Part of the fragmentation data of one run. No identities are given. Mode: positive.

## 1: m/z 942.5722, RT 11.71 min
No.	Peak m/z	RelativeIntensity
1	555.234	10
2	587.262	100
3	588.261	34
4	663.267	21
5	664.264	7
6	871.654	11
7	873.662	7
8	923.724	8
9	939.578	7
10	942.581	24

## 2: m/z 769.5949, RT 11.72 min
No.	Peak m/z	RelativeIntensity
1	203.072	11
2	352.829	12
3	439.360	13
4	462.376	12
5	513.362	23
6	576.512	14
7	704.619	100
8	705.611	18
9	744.831	15
10	769.591	90

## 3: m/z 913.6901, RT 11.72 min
No.	Peak m/z	RelativeIntensity
1	319.223	25
2	538.229	20
3	555.238	26
4	617.445	20
5	631.253	31
6	909.549	23
7	909.683	25
8	910.533	26
9	911.551	22
10	913.683	100

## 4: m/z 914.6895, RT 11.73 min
No.	Peak m/z	RelativeIntensity
1	163.994	22
2	319.218	41
3	581.276	29
4	635.496	27
5	640.274	26
6	641.297	27
7	644.341	17
8	849.640	17
9	912.711	20
10	914.680	100

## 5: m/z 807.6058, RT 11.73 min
No.	Peak m/z	RelativeIntensity
1	217.083	14
2	261.206	13
3	336.993	14
4	525.334	14
5	647.214	12
6	722.544	12
7	767.561	15
8	804.673	19
9	805.613	14
10	807.601	100

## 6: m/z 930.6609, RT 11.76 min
No.	Peak m/z	RelativeIntensity
1	226.951	21
2	240.960	22
3	345.025	21
4	653.255	23
5	861.470	100
6	862.489	62
7	864.483	35
8	927.701	23
9	928.553	21
10	928.622	20

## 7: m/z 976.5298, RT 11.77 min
No.	Peak m/z	RelativeIntensity
1	553.221	74
2	554.237	15
3	597.204	16
4	629.235	100
5	630.237	40
6	651.228	11
7	907.540	61
8	908.538	54
9	929.511	16
10	973.693	16

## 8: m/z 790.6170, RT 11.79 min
No.	Peak m/z	RelativeIntensity
1	120.992	13
2	147.008	11
3	195.100	12
4	420.271	13
5	461.368	15
6	720.607	10
7	722.630	100
8	723.631	36
9	724.622	11
10	787.613	14

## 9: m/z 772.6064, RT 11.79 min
No.	Peak m/z	RelativeIntensity
1	220.142	15
2	221.051	14
3	250.094	14
4	445.340	13
5	519.432	13
6	704.600	100
7	705.612	80
8	706.614	17
9	707.618	13
10	734.612	13

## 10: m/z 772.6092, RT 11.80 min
No.	Peak m/z	RelativeIntensity
1	119.952	6
2	207.030	6
3	236.982	7
4	387.288	5
5	429.326	5
6	466.289	6
7	704.614	100
8	705.616	66
9	706.617	20
10	769.516	7

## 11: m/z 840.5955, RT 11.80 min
No.	Peak m/z	RelativeIntensity
1	205.054	10
2	376.248	14
3	613.486	15
4	614.502	9
5	704.531	12
6	704.613	100
7	705.535	11
8	705.620	76
9	706.600	15
10	715.538	9

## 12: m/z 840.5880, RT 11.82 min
No.	Peak m/z	RelativeIntensity
1	101.071	7
2	107.969	5
3	264.062	5
4	430.170	5
5	613.477	10
6	614.472	5
7	616.437	5
8	704.616	100
9	705.617	64
10	706.619	13

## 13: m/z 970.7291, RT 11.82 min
No.	Peak m/z	RelativeIntensity
1	164.918	21
2	409.179	18
3	704.614	16
4	858.609	23
5	861.498	20
6	967.634	24
7	967.767	39
8	968.639	20
9	968.685	17
10	970.732	100

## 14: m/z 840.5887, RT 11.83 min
No.	Peak m/z	RelativeIntensity
1	357.232	4
2	387.262	3
3	580.289	3
4	613.484	15
5	704.330	3
6	704.613	100
7	705.621	32
8	706.622	16
9	742.592	3
10	838.291	3

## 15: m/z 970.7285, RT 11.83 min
No.	Peak m/z	RelativeIntensity
1	287.052	18
2	403.346	15
3	495.268	15
4	533.268	17
5	686.530	17
6	704.623	17
7	858.613	20
8	968.590	18
9	968.701	34
10	970.729	100

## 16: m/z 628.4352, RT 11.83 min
No.	Peak m/z	RelativeIntensity
1	227.181	21
2	270.005	15
3	375.083	13
4	378.941	15
5	559.537	16
6	563.495	18
7	581.013	23
8	583.415	18
9	626.244	16
10	628.433	100

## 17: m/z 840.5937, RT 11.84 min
No.	Peak m/z	RelativeIntensity
1	238.134	3
2	559.387	4
3	704.535	4
4	704.615	100
5	705.561	6
6	705.611	31
7	706.628	13
8	763.838	3
9	837.676	5
10	838.378	4

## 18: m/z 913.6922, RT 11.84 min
No.	Peak m/z	RelativeIntensity
1	158.961	73
2	188.022	77
3	192.025	70
4	246.077	82
5	422.295	75
6	597.476	69
7	779.647	74
8	851.616	74
9	911.538	100
10	911.668	82

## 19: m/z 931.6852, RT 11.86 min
No.	Peak m/z	RelativeIntensity
1	164.116	14
2	222.981	19
3	515.345	14
4	534.070	20
5	653.484	19
6	861.485	100
7	862.476	25
8	899.536	17
9	929.722	20
10	931.686	77

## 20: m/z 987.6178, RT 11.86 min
No.	Peak m/z	RelativeIntensity
1	190.090	16
2	645.235	17
3	851.633	100
4	852.638	92
5	852.717	24
6	853.628	17
7	854.649	18
8	922.537	32
9	923.532	24
10	924.531	17

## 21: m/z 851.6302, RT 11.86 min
No.	Peak m/z	RelativeIntensity
1	411.365	15
2	504.281	9
3	568.341	12
4	631.541	11
5	664.960	9
6	675.544	10
7	704.614	16
8	745.585	15
9	849.647	9
10	851.639	100

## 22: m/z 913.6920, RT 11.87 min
No.	Peak m/z	RelativeIntensity
1	175.025	16
2	226.948	26
3	317.199	20
4	338.233	15
5	635.465	17
6	705.616	15
7	775.616	16
8	809.626	14
9	910.609	17
10	913.685	100

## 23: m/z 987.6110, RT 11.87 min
No.	Peak m/z	RelativeIntensity
1	220.037	12
2	225.108	12
3	525.412	12
4	704.625	18
5	727.521	14
6	851.640	100
7	852.640	86
8	853.655	19
9	853.682	19
10	854.644	25

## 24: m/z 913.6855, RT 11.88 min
No.	Peak m/z	RelativeIntensity
1	109.103	11
2	228.136	10
3	232.980	8
4	521.298	8
5	633.442	11
6	635.476	15
7	747.632	8
8	776.606	8
9	911.684	21
10	913.693	100

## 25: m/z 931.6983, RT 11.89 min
No.	Peak m/z	RelativeIntensity
1	109.103	16
2	222.973	13
3	485.363	14
4	830.588	14
5	859.708	15
6	861.467	100
7	861.596	18
8	862.461	31
9	899.537	18
10	929.670	15

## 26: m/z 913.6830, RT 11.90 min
No.	Peak m/z	RelativeIntensity
1	121.101	14
2	158.961	27
3	275.125	15
4	317.203	24
5	633.455	17
6	634.449	14
7	635.460	19
8	910.598	20
9	911.669	46
10	913.688	100

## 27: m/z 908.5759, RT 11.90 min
No.	Peak m/z	RelativeIntensity
1	158.964	85
2	226.948	100
3	266.973	17
4	553.221	41
5	601.428	17
6	629.231	16
7	630.231	24
8	704.597	23
9	864.620	20
10	876.463	17

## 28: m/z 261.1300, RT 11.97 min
No.	Peak m/z	RelativeIntensity
1	202.881	13
2	246.901	10
3	259.145	11
4	261.133	100

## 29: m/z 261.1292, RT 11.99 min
No.	Peak m/z	RelativeIntensity
1	133.003	11
2	202.088	6
3	210.877	7
4	261.127	100

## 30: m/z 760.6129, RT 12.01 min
No.	Peak m/z	RelativeIntensity
1	177.009	8
2	187.135	9
3	217.163	9
4	284.190	9
5	321.245	9
6	356.068	9
7	363.219	18
8	692.620	100
9	692.731	8
10	693.622	65

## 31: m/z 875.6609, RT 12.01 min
No.	Peak m/z	RelativeIntensity
1	136.005	17
2	137.131	14
3	214.096	16
4	693.627	13
5	704.616	26
6	713.329	14
7	791.081	13
8	873.581	18
9	873.643	53
10	875.655	100

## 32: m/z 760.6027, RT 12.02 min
No.	Peak m/z	RelativeIntensity
1	164.011	5
2	211.048	4
3	226.956	7
4	375.023	5
5	455.222	5
6	622.484	5
7	692.618	100
8	693.627	38
9	694.601	11
10	739.599	5

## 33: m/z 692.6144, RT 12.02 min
No.	Peak m/z	RelativeIntensity
1	274.195	4
2	308.879	5
3	455.134	3
4	461.317	3
5	463.369	3
6	485.947	4
7	525.155	3
8	621.497	3
9	625.577	3
10	692.619	100

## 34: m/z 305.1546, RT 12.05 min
No.	Peak m/z	RelativeIntensity
1	144.987	12
2	228.883	12
3	303.134	15
4	305.154	100

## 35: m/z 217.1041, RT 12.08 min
No.	Peak m/z	RelativeIntensity
1	161.105	10
2	162.099	12
3	177.113	10
4	217.101	100

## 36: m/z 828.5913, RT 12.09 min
No.	Peak m/z	RelativeIntensity
1	163.002	5
2	239.053	7
3	357.092	5
4	404.966	6
5	692.612	100
6	693.617	57
7	694.602	10
8	758.614	6
9	812.465	6
10	826.603	6

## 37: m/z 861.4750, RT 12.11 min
No.	Peak m/z	RelativeIntensity
1	270.992	4
2	583.259	9
3	584.260	4
4	586.267	3
5	605.233	11
6	635.475	3
7	692.628	14
8	693.627	3
9	694.667	2
10	861.485	100

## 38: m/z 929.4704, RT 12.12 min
No.	Peak m/z	RelativeIntensity
1	217.102	18
2	345.024	13
3	639.186	11
4	692.591	17
5	693.610	18
6	801.593	15
7	802.606	20
8	861.472	100
9	862.477	48
10	863.492	27

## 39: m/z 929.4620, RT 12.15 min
No.	Peak m/z	RelativeIntensity
1	164.920	9
2	567.377	6
3	692.601	13
4	743.439	6
5	803.587	19
6	861.486	100
7	862.472	37
8	863.515	14
9	864.498	11
10	868.671	6

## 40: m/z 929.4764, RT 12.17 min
No.	Peak m/z	RelativeIntensity
1	159.124	9
2	313.279	11
3	819.607	10
4	839.169	11
5	861.473	100
6	862.486	38
7	863.404	13
8	863.497	29
9	864.451	10
10	869.651	10

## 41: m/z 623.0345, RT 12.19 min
No.	Peak m/z	RelativeIntensity
1	142.939	20
2	204.980	19
3	267.950	17
4	331.953	34
5	413.973	23
6	415.981	24
7	477.988	42
8	540.011	89
9	558.010	60
10	623.026	100

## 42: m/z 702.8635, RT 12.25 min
No.	Peak m/z	RelativeIntensity
1	148.933	4
2	158.966	21
3	226.951	100
4	270.894	4
5	294.939	6
6	306.278	3
7	362.927	12
8	430.913	7
9	561.479	3
10	562.481	3

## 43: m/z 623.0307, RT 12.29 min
No.	Peak m/z	RelativeIntensity
1	168.003	13
2	393.972	29
3	413.981	16
4	455.989	20
5	476.018	14
6	477.995	19
7	540.009	78
8	541.009	23
9	558.023	49
10	623.037	100

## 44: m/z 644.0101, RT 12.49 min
No.	Peak m/z	RelativeIntensity
1	188.922	13
2	230.894	18
3	248.902	25
4	266.880	12
5	266.916	12
6	344.867	14
7	408.819	11
8	464.900	12
9	477.301	14
10	644.010	100

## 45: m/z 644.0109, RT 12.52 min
No.	Peak m/z	RelativeIntensity
1	214.914	25
2	223.889	15
3	230.891	25
4	234.924	18
5	266.914	27
6	396.871	15
7	430.765	19
8	437.068	15
9	578.283	15
10	644.009	100

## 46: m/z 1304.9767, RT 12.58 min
No.	Peak m/z	RelativeIntensity
1	309.901	16
2	355.906	27
3	683.971	19
4	701.965	100
5	702.968	40
6	703.976	73
7	711.951	39
8	711.975	49
9	712.984	21
10	851.933	17

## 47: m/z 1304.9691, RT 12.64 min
No.	Peak m/z	RelativeIntensity
1	359.038	10
2	598.895	9
3	622.049	13
4	683.953	31
5	701.968	100
6	703.960	42
7	704.012	11
8	711.956	32
9	789.040	9
10	1285.783	9

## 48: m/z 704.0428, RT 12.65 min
No.	Peak m/z	RelativeIntensity
1	246.870	18
2	257.822	22
3	420.848	18
4	554.728	18
5	586.665	22
6	622.028	19
7	644.004	100
8	645.001	25
9	647.797	21
10	679.058	18

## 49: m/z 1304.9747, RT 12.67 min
No.	Peak m/z	RelativeIntensity
1	683.948	31
2	701.962	100
3	702.954	16
4	703.977	19
5	711.962	38
6	713.942	20
7	713.983	19
8	954.927	16
9	1242.784	19
10	1304.991	16

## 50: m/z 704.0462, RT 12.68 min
No.	Peak m/z	RelativeIntensity
1	363.828	9
2	520.021	9
3	527.285	13
4	561.872	12
5	562.008	10
6	602.020	24
7	622.030	9
8	644.019	100
9	645.021	29
10	686.984	10

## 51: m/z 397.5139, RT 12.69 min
No.	Peak m/z	RelativeIntensity
1	115.959	100
2	133.971	15
3	230.888	16
4	277.962	17
5	298.975	16
6	305.986	20
7	307.980	29
8	316.986	26
9	355.195	20
10	376.996	25

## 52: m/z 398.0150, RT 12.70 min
No.	Peak m/z	RelativeIntensity
1	113.964	25
2	115.961	100
3	133.971	41
4	277.967	16
5	279.814	15
6	286.974	33
7	295.986	19
8	316.986	23
9	327.990	21
10	393.970	17

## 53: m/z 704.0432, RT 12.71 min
No.	Peak m/z	RelativeIntensity
1	220.911	18
2	230.889	17
3	282.890	18
4	293.063	16
5	411.176	16
6	470.757	16
7	622.017	16
8	644.014	100
9	645.027	16
10	666.981	15

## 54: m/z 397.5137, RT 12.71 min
No.	Peak m/z	RelativeIntensity
1	115.958	100
2	133.969	38
3	139.043	20
4	158.016	15
5	229.921	18
6	298.973	56
7	316.981	22
8	337.992	18
9	347.985	23
10	373.958	16

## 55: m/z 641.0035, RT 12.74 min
No.	Peak m/z	RelativeIntensity
1	220.004	100
2	250.909	68
3	337.854	77
4	350.876	74
5	412.739	54
6	452.129	72
7	511.443	55
8	565.496	77
9	602.015	79
10	622.031	89

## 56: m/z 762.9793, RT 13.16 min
No.	Peak m/z	RelativeIntensity
1	240.910	15
2	359.888	16
3	539.999	16
4	602.031	45
5	677.970	82
6	679.209	16
7	695.982	69
8	721.964	100
9	722.962	23
10	739.962	24

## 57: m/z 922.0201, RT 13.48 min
No.	Peak m/z	RelativeIntensity
1	233.909	95
2	291.215	71
3	297.233	100
4	336.770	100
5	622.027	82
6	722.962	66
7	747.928	71
8	784.093	70
9	854.849	95
10	902.030	81

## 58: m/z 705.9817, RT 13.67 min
No.	Peak m/z	RelativeIntensity
1	202.037	15
2	250.945	14
3	498.003	18
4	540.014	16
5	602.020	26
6	622.026	18
7	623.105	14
8	644.010	100
9	645.007	24
10	705.976	22

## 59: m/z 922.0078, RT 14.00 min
No.	Peak m/z	RelativeIntensity
1	303.093	14
2	547.851	8
3	565.951	13
4	622.839	12
5	645.023	9
6	715.962	13
7	768.660	8
8	777.973	8
9	842.791	10
10	922.003	100

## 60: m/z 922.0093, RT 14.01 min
No.	Peak m/z	RelativeIntensity
1	97.043	24
2	301.136	13
3	309.025	16
4	356.970	10
5	399.070	13
6	628.658	12
7	644.016	14
8	677.317	12
9	729.869	11
10	922.018	100

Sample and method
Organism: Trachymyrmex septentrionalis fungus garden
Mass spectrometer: maXis
This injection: latitude and longitude as deposited: 39.87 N, 74.52 W; material: fungus garden; extract: dichloromethane-methanol 2:1; method: reverse phase C18, ESI positive, maXis Q-TOF
Title: IIN - Fungus-growing T. septentrionalis Gardens Extracts LC-MS/MS
Repository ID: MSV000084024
